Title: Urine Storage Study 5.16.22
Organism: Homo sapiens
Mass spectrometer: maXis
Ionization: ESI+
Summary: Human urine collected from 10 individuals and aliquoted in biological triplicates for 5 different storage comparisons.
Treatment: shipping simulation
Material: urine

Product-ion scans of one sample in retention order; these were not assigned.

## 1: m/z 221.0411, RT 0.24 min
{84.079, 4}; {96.920, 8}; {110.059, 7}; {116.047, 6}; {144.100, 100}; {145.102, 12}; {148.060, 11}; {160.034, 6}; {164.926, 7}

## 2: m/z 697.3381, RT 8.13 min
{147.115, 2}; {239.047, 2}; {337.020, 8}; {338.025, 1}; {393.084, 14}; {394.092, 3}; {449.145, 1}; {469.116, 2}; {525.180, 26}; {526.183, 6}; {527.187, 2}; {581.243, 100}; {582.245, 31}; {583.247, 6}; {584.255, 1}; {637.306, 73}; {638.309, 25}; {639.313, 6}; {659.287, 38}; {660.290, 10}; {661.288, 1}

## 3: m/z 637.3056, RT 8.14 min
{83.048, 1}; {133.097, 1}; {147.115, 9}; {148.121, 1}; {163.015, 2}; {227.043, 1}; {239.044, 5}; {295.110, 3}; {296.112, 1}; {337.021, 32}; {338.027, 5}; {351.170, 1}; {393.085, 37}; {394.090, 5}; {469.116, 7}; {470.120, 2}; {525.179, 40}; {526.185, 10}; {527.183, 3}; {581.243, 100}; {582.246, 32}; {583.248, 6}; {584.248, 1}; {637.305, 26}

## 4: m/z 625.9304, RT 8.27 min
{89.058, 28}; {102.065, 8}; {133.084, 21}; {177.108, 14}; {393.966, 6}; {477.983, 5}; {541.007, 18}; {622.035, 21}; {623.034, 100}; {624.032, 24}

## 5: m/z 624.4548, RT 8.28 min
{89.060, 1}; {269.932, 1}; {289.942, 2}; {291.938, 1}; {311.948, 1}; {331.947, 2}; {351.960, 1}; {353.959, 1}; {393.969, 3}; {395.964, 1}; {413.973, 1}; {415.969, 1}; {455.986, 4}; {475.990, 3}; {477.988, 5}; {540.004, 12}; {541.007, 3}; {558.020, 4}; {622.029, 100}

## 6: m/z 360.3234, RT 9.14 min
{360.323, 100}

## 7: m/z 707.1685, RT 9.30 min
{73.047, 2}; {163.070, 1}; {184.067, 2}; {193.081, 2}; {197.075, 1}; {209.079, 1}; {223.062, 6}; {239.092, 1}; {282.047, 2}; {286.011, 1}; {287.008, 2}; {297.081, 1}; {299.058, 5}; {301.057, 2}; {343.014, 3}; {355.070, 4}; {356.069, 3}; {357.068, 4}; {358.072, 3}; {359.030, 2}; {360.024, 1}; {361.023, 2}; {372.103, 2}; {373.104, 2}; {430.095, 2}; {431.078, 2}; {705.461, 1}; {707.167, 100}

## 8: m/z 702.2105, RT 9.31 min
{73.045, 17}; {123.040, 10}; {167.051, 11}; {181.081, 11}; {184.073, 15}; {223.061, 54}; {224.064, 15}; {225.049, 9}; {266.997, 13}; {281.048, 24}; {285.009, 41}; {286.008, 10}; {297.082, 13}; {299.061, 67}; {300.070, 11}; {301.058, 12}; {341.022, 15}; {342.016, 10}; {355.069, 100}; {356.071, 37}; {357.067, 22}; {359.028, 59}; {360.028, 12}; {361.026, 13}; {371.103, 34}; {372.101, 19}; {429.089, 31}; {430.095, 17}

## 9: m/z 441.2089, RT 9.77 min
{121.063, 33}; {123.040, 100}; {133.086, 25}; {137.055, 28}; {181.091, 26}; {195.095, 28}; {197.077, 23}; {209.077, 48}; {237.105, 25}; {239.143, 23}; {267.114, 23}; {311.147, 27}; {439.231, 29}

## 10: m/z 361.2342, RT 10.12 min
{249.110, 4}; {361.234, 100}

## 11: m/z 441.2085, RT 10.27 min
{121.061, 100}; {123.041, 88}; {133.084, 33}; {137.057, 46}; {165.088, 34}; {177.086, 33}; {181.079, 42}; {183.062, 53}; {193.084, 61}; {195.101, 58}; {235.128, 50}; {237.114, 73}; {251.122, 45}; {267.118, 65}; {283.114, 37}; {441.215, 56}

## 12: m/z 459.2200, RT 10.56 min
{123.040, 17}; {137.056, 9}; {165.047, 6}; {181.082, 7}; {183.059, 7}; {195.091, 5}; {197.077, 6}; {239.085, 5}; {255.120, 13}; {295.153, 5}; {457.349, 100}

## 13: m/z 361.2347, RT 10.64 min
{97.061, 5}; {249.110, 5}; {361.233, 100}

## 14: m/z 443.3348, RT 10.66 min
{89.059, 3}; {121.065, 6}; {123.040, 10}; {133.082, 6}; {137.058, 6}; {165.088, 12}; {181.079, 4}; {197.076, 4}; {211.092, 4}; {223.093, 3}; {237.109, 6}; {255.115, 4}; {295.147, 5}; {311.145, 5}; {315.182, 7}; {443.334, 100}

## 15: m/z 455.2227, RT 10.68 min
{97.062, 44}; {114.063, 53}; {133.081, 64}; {209.075, 100}; {237.105, 45}; {251.090, 41}; {251.127, 32}; {267.118, 63}; {453.211, 63}

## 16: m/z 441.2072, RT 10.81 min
{121.061, 48}; {123.042, 100}; {133.085, 44}; {134.088, 30}; {137.057, 36}; {179.065, 30}; {181.083, 64}; {209.079, 42}; {209.116, 37}; {211.088, 36}; {221.074, 34}; {223.094, 45}; {237.103, 74}; {255.117, 37}; {277.217, 33}; {295.149, 46}; {311.148, 29}; {315.178, 47}; {439.238, 41}

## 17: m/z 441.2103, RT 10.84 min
{121.061, 61}; {123.041, 100}; {137.055, 53}; {137.093, 30}; {163.073, 28}; {177.114, 34}; {181.082, 53}; {183.066, 28}; {193.084, 38}; {197.080, 37}; {209.073, 36}; {237.112, 35}; {251.122, 32}; {253.105, 29}; {253.144, 40}; {255.123, 56}; {293.171, 35}; {295.150, 31}; {315.179, 56}; {438.206, 39}; {439.227, 60}

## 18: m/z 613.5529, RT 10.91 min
{89.061, 4}; {123.041, 5}; {133.084, 9}; {137.055, 3}; {139.071, 3}; {177.087, 3}; {179.104, 4}; {181.081, 3}; {195.096, 4}; {209.078, 4}; {221.079, 3}; {226.084, 3}; {237.105, 3}; {251.089, 3}; {255.117, 4}; {283.115, 3}; {295.114, 5}; {323.151, 3}; {337.166, 3}; {611.525, 12}; {613.552, 100}

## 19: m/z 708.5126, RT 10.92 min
{223.091, 1}; {383.144, 1}; {439.202, 12}; {440.208, 3}; {441.215, 1}; {495.265, 72}; {496.269, 20}; {497.271, 3}; {551.328, 89}; {552.330, 29}; {553.330, 6}; {554.325, 1}; {607.391, 100}; {608.395, 36}; {609.400, 9}; {610.401, 2}; {663.454, 84}; {664.458, 36}; {665.463, 10}; {666.470, 2}; {687.469, 2}; {688.475, 1}; {708.511, 23}

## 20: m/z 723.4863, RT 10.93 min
{439.202, 4}; {495.266, 24}; {496.269, 7}; {497.273, 1}; {551.328, 24}; {552.332, 9}; {553.335, 2}; {607.392, 25}; {608.395, 10}; {609.402, 2}; {663.454, 17}; {664.458, 7}; {665.462, 2}; {685.436, 100}; {686.439, 32}; {687.441, 3}

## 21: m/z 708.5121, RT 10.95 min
{239.091, 1}; {363.174, 1}; {383.138, 3}; {385.181, 2}; {439.202, 17}; {440.207, 3}; {495.265, 86}; {496.269, 30}; {497.274, 4}; {498.281, 1}; {551.328, 100}; {552.333, 44}; {553.335, 5}; {607.391, 96}; {608.391, 42}; {609.401, 8}; {610.407, 1}; {663.454, 77}; {664.458, 37}; {665.459, 7}; {666.454, 1}; {687.474, 4}; {688.491, 1}; {708.509, 18}

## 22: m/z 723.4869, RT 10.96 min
{197.077, 1}; {209.079, 1}; {439.202, 2}; {495.266, 15}; {496.269, 6}; {497.282, 1}; {551.329, 19}; {552.332, 8}; {553.348, 1}; {607.393, 15}; {608.393, 6}; {609.394, 2}; {663.456, 10}; {664.454, 5}; {665.459, 1}; {685.435, 100}; {686.443, 30}; {687.443, 3}; {703.443, 1}

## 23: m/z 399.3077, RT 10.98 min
{89.055, 5}; {121.061, 12}; {123.040, 16}; {183.059, 8}; {193.084, 12}; {207.102, 7}; {209.077, 10}; {237.108, 7}; {253.097, 5}; {399.307, 100}

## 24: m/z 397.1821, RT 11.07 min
{121.060, 47}; {195.100, 81}; {209.080, 60}; {237.108, 100}; {395.173, 60}; {397.185, 57}

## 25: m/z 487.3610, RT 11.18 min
{123.039, 5}; {137.056, 7}; {165.089, 7}; {209.076, 8}; {223.087, 6}; {485.385, 5}; {487.360, 100}

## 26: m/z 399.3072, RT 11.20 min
{121.062, 15}; {123.040, 16}; {133.082, 5}; {191.068, 8}; {197.078, 5}; {209.079, 12}; {223.092, 5}; {269.136, 5}; {399.306, 100}

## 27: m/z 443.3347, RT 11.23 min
{89.060, 4}; {121.062, 6}; {123.040, 11}; {165.086, 4}; {179.068, 6}; {181.081, 10}; {195.096, 4}; {209.073, 3}; {223.094, 4}; {237.107, 3}; {253.136, 3}; {255.117, 7}; {315.190, 5}; {443.332, 100}

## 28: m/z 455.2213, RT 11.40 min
{123.040, 100}; {137.056, 53}; {139.068, 36}; {179.100, 41}; {181.081, 51}; {195.101, 36}; {197.076, 51}; {209.074, 66}; {223.093, 41}; {267.119, 48}; {453.355, 44}

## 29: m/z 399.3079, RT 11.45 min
{121.063, 11}; {123.041, 13}; {193.082, 7}; {209.075, 6}; {233.194, 7}; {255.117, 6}; {271.154, 6}; {399.307, 100}

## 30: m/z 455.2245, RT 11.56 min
{89.059, 36}; {121.060, 40}; {123.040, 95}; {137.058, 38}; {181.083, 44}; {193.082, 49}; {195.098, 40}; {197.081, 73}; {209.079, 100}; {235.125, 48}; {255.115, 39}; {306.177, 37}; {325.125, 41}; {325.161, 33}; {455.218, 42}
